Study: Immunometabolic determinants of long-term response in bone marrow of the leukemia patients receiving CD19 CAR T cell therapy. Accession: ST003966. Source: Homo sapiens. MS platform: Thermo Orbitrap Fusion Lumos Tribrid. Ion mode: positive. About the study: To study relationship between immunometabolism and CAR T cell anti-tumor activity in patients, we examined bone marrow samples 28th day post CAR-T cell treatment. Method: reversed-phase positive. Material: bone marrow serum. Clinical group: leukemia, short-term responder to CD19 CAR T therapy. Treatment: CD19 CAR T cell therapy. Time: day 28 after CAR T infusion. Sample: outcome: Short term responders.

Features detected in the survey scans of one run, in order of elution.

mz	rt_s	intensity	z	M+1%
259.894	821	7.2e5	-	-
126.972	823	1.8e6	-	-
100.510	824	1.7e6	-	-
145.035	825	2.1e6	-	-
115.964	825	1.5e6	-	-
114.971	825	1.2e6	-	-
143.040	825	1.2e6	1	6
139.982	827	3.7e6	-	-
114.971	828	1.2e6	-	-
286.882	829	1.4e6	1	13
144.982	829	8.5e5	-	-
253.908	829	1.1e6	1	13
256.892	829	9.5e5	-	-
266.938	829	9.1e5	1	14
225.912	829	7.0e5	-	-
285.909	829	6.7e5	-	-
353.833	830	2.1e6	-	-
354.841	830	9.5e5	1	23
331.885	831	7.9e5	1	23
429.734	831	7.7e5	1	29
126.136	831	7.3e5	-	-
126.972	832	1.7e6	-	-
130.008	833	1.1e6	-	-
112.018	833	9.8e5	-	-
143.040	833	1.2e6	-	-
111.968	833	1.1e6	-	-
126.972	835	1.7e6	-	-
159.962	835	8.7e5	-	-
275.889	835	6.5e5	-	-
146.961	835	6.3e5	-	-
130.966	836	5.1e6	1	2
171.993	836	3.5e6	-	-
199.988	836	3.2e6	1	5
156.966	836	2.6e6	-	-
236.939	836	2.3e6	-	-
145.035	836	1.9e6	-	-
125.986	836	1.7e6	-	-
114.971	836	1.6e6	-	-
200.972	836	1.2e6	-	-
143.040	837	1.4e6	-	-
303.884	838	1.7e6	-	-
116.962	838	6.8e5	-	-
158.967	838	6.3e5	-	-
114.971	839	1.6e6	-	-
158.003	839	2.8e6	-	-
176.972	839	2.0e6	-	-
126.972	839	1.5e6	-	-
130.008	839	1.1e6	-	-
138.986	839	8.2e5	-	-
159.965	840	1.1e6	-	-
126.955	840	6.3e5	-	-
112.018	841	7.2e5	-	-
148.977	843	1.1e6	-	-
111.968	843	9.1e5	-	-
189.997	844	6.7e5	-	-
125.986	845	1.7e6	-	-
271.873	845	7.2e5	-	-
161.003	846	7.2e5	-	-
143.040	846	1.2e6	-	-
140.982	850	1.1e6	-	-
148.977	852	8.7e5	-	-
126.136	853	7.7e5	-	-
149.966	853	1.3e6	-	-
181.993	854	6.6e5	-	-
125.986	854	1.5e6	-	-
126.972	855	1.0e6	-	-
188.998	855	7.1e5	-	-
138.986	857	1.5e6	-	-
111.968	857	6.6e5	-	-
140.982	857	1.3e6	-	-
139.988	858	1.2e6	-	-
125.986	859	1.6e6	-	-
126.972	859	9.8e5	-	-
153.998	860	1.5e6	-	-
111.020	860	9.0e5	-	-
138.986	860	1.5e6	-	-
130.008	860	1.1e6	-	-
143.040	861	1.2e6	-	-
126.136	861	6.9e5	-	-
126.136	863	8.0e5	-	-
148.977	863	7.3e5	-	-
138.986	864	1.8e6	-	-
140.982	864	1.5e6	-	-
139.987	864	1.3e6	-	-
114.971	864	1.3e6	-	-
128.951	865	3.9e6	-	-
115.964	866	8.6e5	-	-
138.986	869	1.8e6	-	-
148.977	870	6.3e5	-	-
139.987	872	1.1e6	-	-
125.986	873	1.6e6	-	-
126.091	873	6.6e5	-	-
130.008	874	1.1e6	-	-
126.972	874	8.6e5	-	-
125.986	876	1.6e6	-	-
111.984	877	8.2e5	-	-
130.008	878	9.8e5	1	6
139.987	879	9.7e5	1	8
138.986	879	2.2e6	-	-
148.977	880	6.7e5	-	-
140.982	884	1.8e6	-	-
139.987	884	9.0e5	-	-
111.984	884	7.2e5	-	-
126.136	887	7.3e5	-	-
141.978	888	2.7e6	-	-
138.986	888	2.3e6	-	-
140.982	888	1.9e6	1	9
217.960	888	1.0e6	-	-
115.964	888	6.9e5	-	-
130.008	890	1.1e6	-	-
139.987	891	9.0e5	-	-
167.977	892	4.0e6	-	-
145.035	893	7.4e5	-	-
116.966	893	1.1e6	-	-
195.123	894	1.8e6	-	-
126.091	894	9.1e5	-	-
239.149	894	6.2e5	-	-
